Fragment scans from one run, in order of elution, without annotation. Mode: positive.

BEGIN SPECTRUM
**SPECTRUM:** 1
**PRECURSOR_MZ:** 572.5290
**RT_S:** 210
1) 526.503[1000]
2) 101.074[159]
3) 540.497[144]
4) 173.834[137]
5) 247.927[130]
6) 211.139[122]
7) 535.494[122]
8) 526.995[119]
9) 471.528[115]
10) 319.933[111]
END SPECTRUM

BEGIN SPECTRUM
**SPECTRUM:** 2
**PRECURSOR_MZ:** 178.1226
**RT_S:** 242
1) 178.120[1000]
2) 149.016[317]
3) 119.045[170]
4) 167.021[170]
5) 134.956[125]
6) 155.028[96]
7) 160.090[96]
8) 97.989[81]
9) 116.002[59]
10) 135.922[41]
END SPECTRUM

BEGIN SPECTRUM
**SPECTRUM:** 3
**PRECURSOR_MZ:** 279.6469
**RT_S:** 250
1) 184.068[1000]
2) 80.952[463]
3) 104.105[400]
4) 254.950[368]
5) 240.093[358]
6) 167.040[337]
7) 221.233[326]
8) 253.076[305]
9) 112.015[274]
10) 112.990[274]
END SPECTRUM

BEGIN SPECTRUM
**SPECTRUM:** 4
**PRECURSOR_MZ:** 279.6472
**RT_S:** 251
1) 136.929[1000]
2) 184.073[916]
3) 228.972[516]
4) 190.041[379]
5) 216.974[347]
6) 271.149[284]
7) 179.179[263]
8) 180.952[263]
9) 104.105[253]
10) 179.143[253]
END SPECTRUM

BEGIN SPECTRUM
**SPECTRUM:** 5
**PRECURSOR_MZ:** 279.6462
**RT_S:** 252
1) 184.072[1000]
2) 124.999[779]
3) 162.004[571]
4) 163.013[571]
5) 198.976[468]
6) 216.021[428]
7) 219.061[428]
8) 257.124[416]
9) 104.105[390]
10) 241.937[390]
END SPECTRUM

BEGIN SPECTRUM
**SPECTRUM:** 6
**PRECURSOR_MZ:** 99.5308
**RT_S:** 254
1) 96.009[1000]
2) 87.004[907]
3) 88.024[645]
4) 97.030[365]
END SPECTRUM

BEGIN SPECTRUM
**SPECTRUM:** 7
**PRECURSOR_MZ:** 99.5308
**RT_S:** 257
1) 87.003[1000]
2) 96.009[398]
3) 95.996[150]
END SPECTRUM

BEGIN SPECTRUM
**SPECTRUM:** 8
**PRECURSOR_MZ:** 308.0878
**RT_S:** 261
1) 285.073[1000]
2) 303.084[464]
3) 267.061[221]
4) 276.002[189]
5) 203.905[153]
6) 154.999[149]
7) 185.036[144]
8) 202.149[144]
9) 287.043[140]
10) 188.965[131]
END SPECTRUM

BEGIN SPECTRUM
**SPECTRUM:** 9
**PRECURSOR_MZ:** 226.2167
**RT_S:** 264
1) 226.214[1000]
2) 191.177[174]
3) 163.003[154]
4) 152.990[137]
5) 221.147[125]
6) 83.084[116]
7) 222.969[112]
8) 130.999[108]
9) 209.192[95]
10) 101.003[91]
END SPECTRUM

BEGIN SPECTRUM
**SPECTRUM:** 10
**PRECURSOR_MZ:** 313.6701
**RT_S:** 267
1) 184.073[1000]
2) 286.160[707]
3) 277.160[687]
4) 240.099[495]
5) 227.141[465]
6) 224.981[384]
7) 149.010[364]
8) 177.128[354]
9) 115.038[343]
10) 298.173[303]
END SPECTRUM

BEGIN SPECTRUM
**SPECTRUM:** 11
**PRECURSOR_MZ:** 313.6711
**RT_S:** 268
1) 313.674[1000]
2) 287.171[229]
3) 184.071[179]
4) 112.990[175]
5) 184.088[167]
6) 166.061[146]
7) 181.042[133]
8) 85.100[117]
9) 188.924[117]
10) 286.160[117]
END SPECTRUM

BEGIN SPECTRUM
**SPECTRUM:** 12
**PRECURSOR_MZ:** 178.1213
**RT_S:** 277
1) 178.120[1000]
2) 158.932[165]
3) 121.064[156]
4) 119.049[114]
5) 159.005[114]
6) 91.054[93]
7) 97.991[84]
8) 101.001[80]
9) 134.069[80]
10) 155.935[80]
END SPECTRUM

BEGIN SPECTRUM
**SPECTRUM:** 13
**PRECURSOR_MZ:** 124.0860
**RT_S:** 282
1) 124.086[1000]
2) 97.029[171]
3) 79.014[156]
4) 83.010[109]
5) 99.949[109]
END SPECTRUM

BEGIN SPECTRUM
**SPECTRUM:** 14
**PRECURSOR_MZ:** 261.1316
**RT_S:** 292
1) 261.129[1000]
2) 149.014[340]
3) 223.046[221]
4) 215.974[179]
5) 130.995[166]
6) 211.234[162]
7) 187.901[140]
8) 134.956[128]
9) 259.052[128]
10) 246.077[119]
END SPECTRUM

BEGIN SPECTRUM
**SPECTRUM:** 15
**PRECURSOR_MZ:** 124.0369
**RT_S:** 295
1) 124.040[1000]
2) 77.001[415]
3) 109.039[402]
4) 99.021[390]
END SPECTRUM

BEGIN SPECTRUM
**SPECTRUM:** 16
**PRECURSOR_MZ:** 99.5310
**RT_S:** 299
1) 96.010[1000]
2) 86.995[763]
END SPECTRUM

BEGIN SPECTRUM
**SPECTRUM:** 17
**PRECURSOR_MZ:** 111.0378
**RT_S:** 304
1) 87.003[1000]
2) 99.013[922]
3) 96.009[372]
4) 88.023[327]
5) 95.997[275]
6) 106.012[230]
7) 97.029[201]
8) 79.021[119]
9) 90.003[119]
10) 105.015[115]
END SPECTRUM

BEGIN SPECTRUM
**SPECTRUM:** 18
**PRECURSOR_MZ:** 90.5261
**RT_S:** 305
1) 88.021[1000]
2) 87.505[136]
3) 79.014[119]
4) 79.518[102]
END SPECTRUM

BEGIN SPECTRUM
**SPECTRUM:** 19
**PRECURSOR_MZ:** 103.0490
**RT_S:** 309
1) 97.028[1000]
2) 88.022[907]
3) 79.018[756]
4) 92.017[97]
5) 88.119[93]
END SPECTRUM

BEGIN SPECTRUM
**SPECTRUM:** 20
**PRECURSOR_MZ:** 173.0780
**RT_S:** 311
1) 173.077[1000]
2) 131.929[203]
3) 149.013[109]
4) 149.943[100]
5) 161.069[97]
6) 161.109[89]
7) 150.903[83]
8) 149.996[80]
9) 131.002[71]
10) 132.007[71]
END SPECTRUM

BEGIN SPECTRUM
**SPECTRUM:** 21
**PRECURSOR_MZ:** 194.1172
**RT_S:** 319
1) 194.115[1000]
2) 135.042[251]
3) 188.966[124]
4) 83.024[101]
5) 149.018[95]
6) 164.977[86]
7) 116.967[81]
8) 116.000[75]
9) 152.977[72]
10) 79.022[58]
END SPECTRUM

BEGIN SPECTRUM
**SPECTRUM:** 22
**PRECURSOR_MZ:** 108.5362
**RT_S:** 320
1) 96.023[1000]
2) 85.988[921]
3) 86.006[921]
END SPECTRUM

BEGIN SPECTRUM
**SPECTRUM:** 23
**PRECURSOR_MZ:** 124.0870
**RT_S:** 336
1) 124.085[1000]
2) 113.960[143]
3) 100.030[99]
4) 79.054[90]
5) 88.023[79]
6) 115.961[67]
7) 100.942[52]
END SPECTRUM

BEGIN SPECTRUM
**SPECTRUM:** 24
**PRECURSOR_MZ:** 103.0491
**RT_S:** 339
1) 88.022[1000]
2) 97.029[810]
3) 79.018[333]
4) 100.030[59]
5) 89.029[37]
END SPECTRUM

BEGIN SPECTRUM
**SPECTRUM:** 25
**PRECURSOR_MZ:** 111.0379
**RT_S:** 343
1) 87.003[1000]
2) 96.007[812]
3) 99.016[565]
4) 106.013[391]
5) 97.027[239]
6) 106.031[217]
7) 105.017[203]
8) 109.085[203]
9) 100.033[196]
10) 100.010[181]
END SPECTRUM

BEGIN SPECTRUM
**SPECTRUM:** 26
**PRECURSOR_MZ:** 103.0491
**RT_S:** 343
1) 97.028[1000]
2) 88.022[840]
3) 79.019[201]
4) 93.114[93]
5) 103.049[71]
6) 98.031[54]
7) 96.970[37]
8) 100.058[37]
END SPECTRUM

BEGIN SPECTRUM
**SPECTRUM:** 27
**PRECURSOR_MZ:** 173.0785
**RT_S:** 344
1) 173.078[1000]
2) 131.934[113]
3) 149.937[50]
4) 130.055[49]
5) 169.950[41]
6) 150.022[35]
7) 162.993[26]
8) 150.925[21]
END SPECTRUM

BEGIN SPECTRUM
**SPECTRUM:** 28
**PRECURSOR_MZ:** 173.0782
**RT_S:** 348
1) 173.078[1000]
2) 149.941[107]
3) 154.925[79]
4) 90.902[60]
5) 140.993[60]
6) 129.993[58]
7) 154.957[53]
8) 132.888[41]
9) 167.948[40]
10) 85.062[34]
END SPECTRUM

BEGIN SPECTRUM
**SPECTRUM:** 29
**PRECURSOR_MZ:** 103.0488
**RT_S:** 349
1) 88.023[1000]
2) 79.018[816]
3) 97.028[771]
4) 103.049[280]
5) 100.031[239]
6) 89.020[124]
7) 99.017[119]
END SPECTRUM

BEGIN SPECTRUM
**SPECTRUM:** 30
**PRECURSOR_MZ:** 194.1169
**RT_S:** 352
1) 194.115[1000]
2) 151.091[92]
3) 135.039[86]
4) 117.143[83]
5) 170.991[72]
6) 153.031[67]
7) 186.987[67]
8) 170.966[64]
9) 183.140[64]
10) 165.987[61]
END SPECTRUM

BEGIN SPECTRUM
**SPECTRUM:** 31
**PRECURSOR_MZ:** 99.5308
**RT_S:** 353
1) 88.021[1000]
2) 87.002[931]
3) 86.988[672]
4) 97.008[466]
END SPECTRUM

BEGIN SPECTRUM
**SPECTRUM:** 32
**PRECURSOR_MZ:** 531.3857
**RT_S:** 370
1) 531.386[1000]
2) 331.214[78]
3) 129.074[76]
4) 416.928[72]
5) 370.429[70]
6) 195.076[64]
7) 410.958[60]
8) 397.869[56]
9) 480.497[56]
10) 304.240[54]
END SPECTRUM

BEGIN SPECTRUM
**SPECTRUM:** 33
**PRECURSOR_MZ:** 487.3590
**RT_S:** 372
1) 487.361[1000]
2) 363.165[48]
3) 353.874[45]
4) 285.180[41]
5) 359.262[41]
6) 479.350[39]
7) 207.011[38]
8) 230.919[37]
9) 326.982[34]
10) 80.948[32]
END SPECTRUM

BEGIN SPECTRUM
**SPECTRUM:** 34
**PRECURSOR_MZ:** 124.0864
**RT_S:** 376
1) 124.085[1000]
2) 97.027[131]
3) 80.946[60]
END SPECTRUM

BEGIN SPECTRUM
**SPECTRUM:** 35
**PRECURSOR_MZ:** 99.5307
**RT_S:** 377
1) 87.004[1000]
2) 96.010[548]
3) 97.026[165]
END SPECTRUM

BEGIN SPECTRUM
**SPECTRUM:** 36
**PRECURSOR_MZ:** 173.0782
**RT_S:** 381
1) 173.078[1000]
2) 149.940[123]
3) 140.034[95]
4) 159.063[89]
5) 84.961[81]
6) 74.930[72]
7) 90.906[72]
8) 131.918[64]
9) 167.952[59]
10) 118.060[50]
END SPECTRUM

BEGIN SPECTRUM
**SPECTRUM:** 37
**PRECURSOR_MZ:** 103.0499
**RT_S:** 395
1) 88.023[1000]
2) 97.027[763]
3) 79.018[143]
4) 100.031[84]
5) 98.034[43]
END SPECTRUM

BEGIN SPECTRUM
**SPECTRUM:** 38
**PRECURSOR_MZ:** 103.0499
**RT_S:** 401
1) 88.023[1000]
2) 97.027[629]
3) 79.016[124]
4) 87.928[79]
5) 100.034[77]
6) 97.006[71]
7) 88.091[69]
END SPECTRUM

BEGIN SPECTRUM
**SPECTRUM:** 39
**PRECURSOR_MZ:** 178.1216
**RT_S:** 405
1) 178.121[1000]
2) 119.049[181]
3) 131.002[53]
4) 159.003[46]
END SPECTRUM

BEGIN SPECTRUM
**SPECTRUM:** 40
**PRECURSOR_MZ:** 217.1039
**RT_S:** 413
1) 217.105[1000]
2) 188.922[115]
3) 137.136[104]
4) 134.076[87]
5) 174.928[87]
6) 195.985[84]
7) 212.993[79]
8) 134.936[65]
9) 190.958[56]
10) 154.966[51]
END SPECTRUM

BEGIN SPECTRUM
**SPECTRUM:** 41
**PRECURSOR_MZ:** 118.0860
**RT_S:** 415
1) 118.086[1000]
2) 99.012[102]
END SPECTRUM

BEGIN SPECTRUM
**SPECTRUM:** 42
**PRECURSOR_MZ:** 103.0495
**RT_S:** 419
1) 97.028[1000]
2) 88.023[872]
3) 79.015[200]
4) 100.029[175]
5) 88.001[150]
6) 93.956[86]
7) 103.049[82]
8) 97.008[79]
END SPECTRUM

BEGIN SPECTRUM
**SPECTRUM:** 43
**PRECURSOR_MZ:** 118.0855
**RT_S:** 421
1) 118.085[1000]
2) 76.931[93]
END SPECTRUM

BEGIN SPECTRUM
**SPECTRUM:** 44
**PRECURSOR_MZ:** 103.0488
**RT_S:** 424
1) 88.023[1000]
2) 97.028[502]
3) 79.017[151]
4) 103.051[91]
5) 89.027[65]
6) 79.051[54]
END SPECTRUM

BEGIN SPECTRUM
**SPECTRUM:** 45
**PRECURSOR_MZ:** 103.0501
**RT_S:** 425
1) 88.023[1000]
2) 97.028[833]
3) 100.033[176]
4) 103.049[115]
5) 79.018[105]
6) 89.028[65]
7) 75.013[59]
8) 91.025[59]
END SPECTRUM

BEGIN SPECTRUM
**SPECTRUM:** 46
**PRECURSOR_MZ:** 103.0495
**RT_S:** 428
1) 88.023[1000]
2) 97.028[708]
3) 79.017[240]
4) 98.027[112]
5) 103.051[97]
6) 87.996[32]
END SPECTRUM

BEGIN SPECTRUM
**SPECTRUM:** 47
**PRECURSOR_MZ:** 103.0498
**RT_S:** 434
1) 88.023[1000]
2) 97.028[406]
3) 79.018[261]
4) 83.985[68]
5) 100.031[66]
6) 99.037[64]
7) 78.978[54]
8) 84.080[38]
9) 98.031[38]
END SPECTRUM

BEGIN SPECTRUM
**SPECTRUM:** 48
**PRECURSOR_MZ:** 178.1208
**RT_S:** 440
1) 178.122[1000]
2) 119.049[94]
3) 152.977[91]
4) 144.979[71]
5) 171.988[67]
6) 91.053[57]
END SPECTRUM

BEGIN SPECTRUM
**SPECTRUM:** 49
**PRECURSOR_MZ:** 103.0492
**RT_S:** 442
1) 88.023[1000]
2) 79.018[164]
3) 97.029[145]
4) 79.087[60]
5) 103.050[56]
END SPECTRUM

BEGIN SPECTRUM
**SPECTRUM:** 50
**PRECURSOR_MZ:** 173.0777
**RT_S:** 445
1) 173.080[1000]
2) 110.023[78]
3) 84.961[72]
4) 131.929[29]
END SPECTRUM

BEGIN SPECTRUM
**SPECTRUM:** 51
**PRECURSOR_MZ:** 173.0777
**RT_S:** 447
1) 173.078[1000]
2) 149.943[194]
3) 130.060[179]
4) 157.075[139]
5) 152.941[123]
6) 133.927[115]
7) 131.004[95]
8) 75.041[83]
9) 130.941[83]
10) 151.015[79]
END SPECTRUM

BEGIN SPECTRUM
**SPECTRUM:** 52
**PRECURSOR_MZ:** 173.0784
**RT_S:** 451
1) 173.079[1000]
2) 95.089[60]
3) 150.964[60]
4) 150.948[52]
5) 114.930[50]
6) 131.002[43]
7) 150.009[39]
8) 149.939[37]
9) 132.886[30]
END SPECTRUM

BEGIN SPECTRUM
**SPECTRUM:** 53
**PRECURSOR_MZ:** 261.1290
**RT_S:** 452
1) 261.130[1000]
2) 220.177[165]
3) 176.917[123]
4) 84.040[100]
5) 227.060[85]
6) 176.984[81]
7) 217.772[54]
END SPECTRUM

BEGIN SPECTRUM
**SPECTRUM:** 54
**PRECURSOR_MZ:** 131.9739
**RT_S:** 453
1) 97.010[1000]
2) 131.973[437]
3) 129.049[336]
4) 106.014[235]
5) 79.018[219]
6) 98.017[202]
7) 89.001[185]
8) 112.012[126]
END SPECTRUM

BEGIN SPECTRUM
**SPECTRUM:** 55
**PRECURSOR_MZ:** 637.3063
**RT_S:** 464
1) 637.307[1000]
2) 581.239[673]
3) 525.181[292]
4) 393.081[247]
5) 337.019[165]
6) 163.008[158]
7) 538.338[158]
8) 313.217[141]
9) 582.228[134]
10) 510.713[120]
END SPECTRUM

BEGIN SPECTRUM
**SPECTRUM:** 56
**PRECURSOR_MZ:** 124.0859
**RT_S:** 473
1) 124.087[1000]
2) 101.890[37]
END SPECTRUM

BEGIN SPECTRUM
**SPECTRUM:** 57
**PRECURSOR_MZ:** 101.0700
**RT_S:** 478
1) 101.070[1000]
2) 88.022[120]
3) 99.006[75]
4) 98.005[72]
END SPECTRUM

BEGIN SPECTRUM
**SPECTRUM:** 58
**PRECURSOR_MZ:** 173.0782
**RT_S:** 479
1) 173.076[1000]
2) 155.970[148]
3) 148.978[88]
4) 131.029[66]
5) 153.944[60]
6) 131.953[51]
END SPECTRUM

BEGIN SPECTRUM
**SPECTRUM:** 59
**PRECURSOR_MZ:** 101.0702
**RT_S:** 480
1) 101.069[1000]
2) 98.010[175]
3) 94.944[105]
END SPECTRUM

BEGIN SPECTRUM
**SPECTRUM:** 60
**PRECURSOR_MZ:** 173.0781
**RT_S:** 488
1) 173.078[1000]
2) 149.942[154]
3) 142.941[108]
4) 155.971[69]
5) 167.955[52]
6) 133.929[39]
END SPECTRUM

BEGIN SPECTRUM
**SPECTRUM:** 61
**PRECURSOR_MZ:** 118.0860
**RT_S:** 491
1) 118.085[1000]
2) 113.022[80]
END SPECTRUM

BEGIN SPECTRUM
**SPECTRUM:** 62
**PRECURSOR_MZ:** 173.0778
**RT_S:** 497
1) 173.077[1000]
2) 131.059[42]
3) 149.934[37]
END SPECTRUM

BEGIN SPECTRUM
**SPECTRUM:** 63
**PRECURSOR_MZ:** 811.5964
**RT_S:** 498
1) 184.073[1000]
2) 808.582[193]
3) 809.585[125]
4) 185.077[108]
5) 807.576[89]
6) 811.603[72]
END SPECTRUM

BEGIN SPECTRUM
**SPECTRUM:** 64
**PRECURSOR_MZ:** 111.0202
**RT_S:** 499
1) 88.003[1000]
2) 97.008[991]
3) 109.018[642]
4) 99.013[514]
5) 106.016[330]
6) 100.014[312]
7) 87.001[303]
8) 97.026[239]
9) 88.022[229]
10) 96.007[220]
END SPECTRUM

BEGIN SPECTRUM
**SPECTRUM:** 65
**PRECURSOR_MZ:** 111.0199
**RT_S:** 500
1) 97.009[1000]
2) 87.003[957]
3) 100.011[705]
4) 109.020[539]
5) 106.014[496]
6) 99.013[452]
7) 98.025[339]
8) 98.005[322]
9) 99.994[304]
10) 88.017[270]
END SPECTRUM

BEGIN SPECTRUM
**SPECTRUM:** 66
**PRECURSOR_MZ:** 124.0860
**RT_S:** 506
1) 124.087[1000]
2) 84.040[41]
END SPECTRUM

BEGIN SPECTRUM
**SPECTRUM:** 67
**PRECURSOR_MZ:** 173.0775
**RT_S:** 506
1) 173.078[1000]
2) 151.940[114]
3) 155.972[96]
4) 130.052[85]
5) 129.941[70]
6) 86.095[65]
7) 169.937[57]
8) 141.955[52]
END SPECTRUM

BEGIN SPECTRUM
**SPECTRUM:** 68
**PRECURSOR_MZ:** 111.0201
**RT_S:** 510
1) 97.009[1000]
2) 106.014[723]
3) 111.019[446]
4) 100.012[431]
5) 87.004[261]
6) 88.005[238]
7) 78.998[231]
8) 106.127[215]
END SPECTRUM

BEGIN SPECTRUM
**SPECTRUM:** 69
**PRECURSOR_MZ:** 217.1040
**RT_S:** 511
1) 217.104[1000]
2) 169.953[78]
3) 195.026[66]
4) 135.927[40]
END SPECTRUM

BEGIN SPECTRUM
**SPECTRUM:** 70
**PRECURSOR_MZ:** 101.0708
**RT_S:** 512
1) 101.070[1000]
2) 99.007[74]
END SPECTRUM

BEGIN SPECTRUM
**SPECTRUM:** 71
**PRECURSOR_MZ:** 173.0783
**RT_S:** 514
1) 173.078[1000]
2) 150.971[136]
3) 153.960[127]
4) 130.059[79]
5) 133.929[79]
6) 115.031[73]
7) 118.047[56]
END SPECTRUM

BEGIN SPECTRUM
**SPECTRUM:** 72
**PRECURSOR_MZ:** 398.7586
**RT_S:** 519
1) 337.203[1000]
2) 86.095[361]
3) 398.762[357]
4) 319.197[228]
5) 163.014[212]
6) 184.072[208]
7) 355.236[195]
8) 337.161[187]
9) 336.806[170]
10) 356.218[154]
END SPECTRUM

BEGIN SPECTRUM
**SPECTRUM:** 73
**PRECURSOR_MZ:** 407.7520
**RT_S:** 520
1) 184.077[1000]
2) 337.161[985]
3) 407.748[821]
4) 174.988[672]
5) 335.173[672]
6) 163.014[627]
7) 352.178[552]
8) 339.178[522]
9) 361.206[507]
10) 160.988[433]
END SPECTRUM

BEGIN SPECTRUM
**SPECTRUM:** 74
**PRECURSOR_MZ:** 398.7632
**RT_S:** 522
1) 337.203[1000]
2) 338.213[523]
3) 398.760[361]
4) 355.217[189]
5) 355.183[185]
6) 390.246[172]
7) 331.217[150]
8) 184.078[142]
9) 272.144[120]
10) 389.261[112]
END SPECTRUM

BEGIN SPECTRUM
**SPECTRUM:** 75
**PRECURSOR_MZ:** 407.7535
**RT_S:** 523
1) 337.167[1000]
2) 336.164[614]
3) 407.750[603]
4) 86.093[578]
5) 163.019[518]
6) 169.021[446]
7) 334.174[422]
8) 235.029[410]
9) 193.093[374]
10) 340.169[374]
END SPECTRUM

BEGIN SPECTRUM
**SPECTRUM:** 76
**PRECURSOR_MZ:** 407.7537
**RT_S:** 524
1) 337.161[1000]
2) 184.082[896]
3) 163.013[719]
4) 174.986[615]
5) 352.179[583]
6) 86.092[510]
7) 334.164[490]
8) 338.155[490]
9) 351.128[375]
10) 183.019[365]
END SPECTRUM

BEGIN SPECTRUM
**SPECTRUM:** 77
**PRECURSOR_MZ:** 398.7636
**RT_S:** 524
1) 337.204[1000]
2) 398.762[307]
3) 355.215[272]
4) 319.191[241]
5) 163.016[126]
6) 331.212[120]
7) 338.210[112]
8) 140.066[100]
9) 380.324[97]
10) 175.028[63]
END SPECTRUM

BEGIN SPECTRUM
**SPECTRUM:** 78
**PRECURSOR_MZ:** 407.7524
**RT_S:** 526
1) 337.168[1000]
2) 184.073[760]
3) 339.177[519]
4) 199.002[500]
5) 335.161[490]
6) 189.006[336]
7) 334.166[336]
8) 352.164[317]
9) 255.000[308]
10) 155.002[289]
END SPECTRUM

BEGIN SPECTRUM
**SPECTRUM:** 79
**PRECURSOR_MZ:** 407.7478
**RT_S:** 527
1) 86.096[1000]
2) 334.172[814]
3) 184.069[734]
4) 189.007[513]
5) 203.018[336]
6) 223.082[283]
7) 352.165[274]
8) 335.166[265]
9) 337.161[257]
10) 339.159[257]
END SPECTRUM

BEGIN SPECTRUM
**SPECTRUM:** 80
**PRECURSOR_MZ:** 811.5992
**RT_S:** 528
1) 184.073[1000]
2) 808.581[126]
3) 809.590[84]
4) 811.602[60]
5) 185.075[46]
6) 807.571[30]
END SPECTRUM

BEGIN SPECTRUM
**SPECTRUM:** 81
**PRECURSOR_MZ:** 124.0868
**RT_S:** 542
1) 124.087[1000]
2) 123.089[272]
3) 124.027[42]
4) 123.047[39]
5) 122.968[37]
END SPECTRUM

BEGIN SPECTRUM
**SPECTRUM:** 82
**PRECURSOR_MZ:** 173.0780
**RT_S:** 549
1) 173.078[1000]
2) 130.062[111]
3) 129.065[67]
4) 140.987[57]
5) 95.946[44]
END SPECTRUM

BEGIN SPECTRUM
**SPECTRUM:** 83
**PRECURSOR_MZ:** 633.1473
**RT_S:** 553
1) 633.151[1000]
2) 373.097[113]
3) 356.065[71]
4) 140.964[69]
5) 505.252[69]
6) 285.008[61]
7) 225.060[56]
8) 631.334[54]
9) 224.064[50]
10) 447.114[50]
END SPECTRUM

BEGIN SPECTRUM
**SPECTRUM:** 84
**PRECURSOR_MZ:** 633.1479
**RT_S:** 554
1) 633.150[1000]
2) 371.102[64]
3) 224.056[62]
4) 356.069[59]
5) 104.110[49]
6) 431.274[47]
7) 465.142[46]
8) 223.062[39]
9) 514.901[37]
10) 227.055[36]
END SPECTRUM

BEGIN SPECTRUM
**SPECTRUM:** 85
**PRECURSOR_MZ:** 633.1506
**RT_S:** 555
1) 633.146[1000]
2) 373.097[123]
3) 223.058[75]
4) 289.329[71]
5) 301.051[64]
6) 372.093[60]
7) 459.810[60]
8) 91.059[50]
9) 337.209[48]
10) 355.240[48]
END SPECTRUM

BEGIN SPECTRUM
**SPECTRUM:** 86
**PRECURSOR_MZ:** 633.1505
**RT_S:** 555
1) 633.151[1000]
2) 371.102[195]
3) 374.086[117]
4) 596.201[114]
5) 357.063[103]
6) 373.099[89]
7) 184.887[81]
8) 300.066[81]
9) 347.125[76]
10) 449.755[73]
END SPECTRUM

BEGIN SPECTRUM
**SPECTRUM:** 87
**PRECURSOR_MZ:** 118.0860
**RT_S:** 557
1) 118.085[1000]
2) 94.944[136]
END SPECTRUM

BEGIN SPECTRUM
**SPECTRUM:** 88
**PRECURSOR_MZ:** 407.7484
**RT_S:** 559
1) 337.166[1000]
2) 339.168[695]
3) 340.174[336]
4) 406.215[320]
5) 279.091[305]
6) 351.171[305]
7) 335.167[297]
8) 336.153[297]
9) 162.995[289]
10) 211.108[281]
END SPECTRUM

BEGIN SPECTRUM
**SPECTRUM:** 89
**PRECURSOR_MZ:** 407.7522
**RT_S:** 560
1) 335.163[1000]
2) 337.163[988]
3) 184.073[915]
4) 193.020[768]
5) 334.164[683]
6) 86.095[634]
7) 339.154[537]
8) 163.019[512]
9) 165.026[476]
10) 167.016[463]
END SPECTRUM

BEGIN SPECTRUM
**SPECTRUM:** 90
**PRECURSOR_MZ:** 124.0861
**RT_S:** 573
1) 124.086[1000]
2) 123.090[132]
3) 123.049[61]
END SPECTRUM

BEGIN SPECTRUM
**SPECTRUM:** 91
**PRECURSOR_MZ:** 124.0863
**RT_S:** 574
1) 124.085[1000]
2) 116.968[36]
END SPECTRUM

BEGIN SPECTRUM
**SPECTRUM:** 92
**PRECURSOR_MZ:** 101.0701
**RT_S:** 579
1) 101.070[1000]
2) 98.008[176]
3) 98.099[70]
4) 88.024[38]
END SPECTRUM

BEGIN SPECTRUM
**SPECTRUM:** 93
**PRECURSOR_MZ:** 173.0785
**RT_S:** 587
1) 173.078[1000]
2) 145.045[127]
3) 130.117[72]
END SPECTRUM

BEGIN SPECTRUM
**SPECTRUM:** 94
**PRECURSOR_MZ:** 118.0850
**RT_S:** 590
1) 118.086[1000]
2) 116.026[140]
3) 97.015[55]
END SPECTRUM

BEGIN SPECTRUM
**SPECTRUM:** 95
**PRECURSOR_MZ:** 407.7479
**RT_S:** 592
1) 337.171[1000]
2) 339.165[251]
3) 398.343[180]
4) 353.191[171]
5) 367.209[171]
6) 171.031[166]
7) 173.028[166]
8) 227.037[152]
9) 185.025[147]
10) 185.009[142]
END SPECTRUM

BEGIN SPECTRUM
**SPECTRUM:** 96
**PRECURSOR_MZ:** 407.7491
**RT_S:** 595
1) 337.168[1000]
2) 184.075[327]
3) 337.136[224]
4) 339.183[201]
5) 340.162[182]
6) 334.167[178]
7) 326.116[154]
8) 167.037[150]
9) 335.148[145]
10) 377.828[140]
END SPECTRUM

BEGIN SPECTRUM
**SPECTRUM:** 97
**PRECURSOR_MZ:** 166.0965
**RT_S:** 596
1) 166.099[1000]
2) 124.086[189]
3) 125.078[186]
4) 125.983[118]
5) 128.075[108]
6) 126.104[81]
7) 148.092[64]
END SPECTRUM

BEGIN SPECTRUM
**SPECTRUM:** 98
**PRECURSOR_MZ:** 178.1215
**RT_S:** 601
1) 178.121[1000]
2) 91.052[120]
3) 118.087[95]
4) 122.063[95]
5) 119.049[78]
6) 152.098[70]
7) 161.103[67]
END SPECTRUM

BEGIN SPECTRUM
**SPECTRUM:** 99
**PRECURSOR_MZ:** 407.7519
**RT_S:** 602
1) 86.096[1000]
2) 337.162[660]
3) 163.014[546]
4) 125.001[526]
5) 370.321[454]
6) 281.106[443]
7) 157.007[351]
8) 336.183[340]
9) 90.976[320]
10) 137.126[299]
END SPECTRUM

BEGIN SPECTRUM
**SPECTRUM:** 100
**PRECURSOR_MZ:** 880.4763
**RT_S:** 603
1) 305.982[1000]
2) 880.478[803]
3) 306.978[136]
4) 878.477[109]
5) 382.767[85]
6) 504.349[80]
7) 866.515[80]
8) 305.934[77]
9) 255.234[65]
10) 876.486[63]
END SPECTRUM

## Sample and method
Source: Mus musculus
Instrument: Bruker impact HD (Q-TOF)
Preparation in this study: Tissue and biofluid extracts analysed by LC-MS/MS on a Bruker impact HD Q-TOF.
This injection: time: embryonic day 17.5
Project: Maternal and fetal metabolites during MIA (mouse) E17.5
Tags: Microbiome, pregnancy, fetomaternal
MassIVE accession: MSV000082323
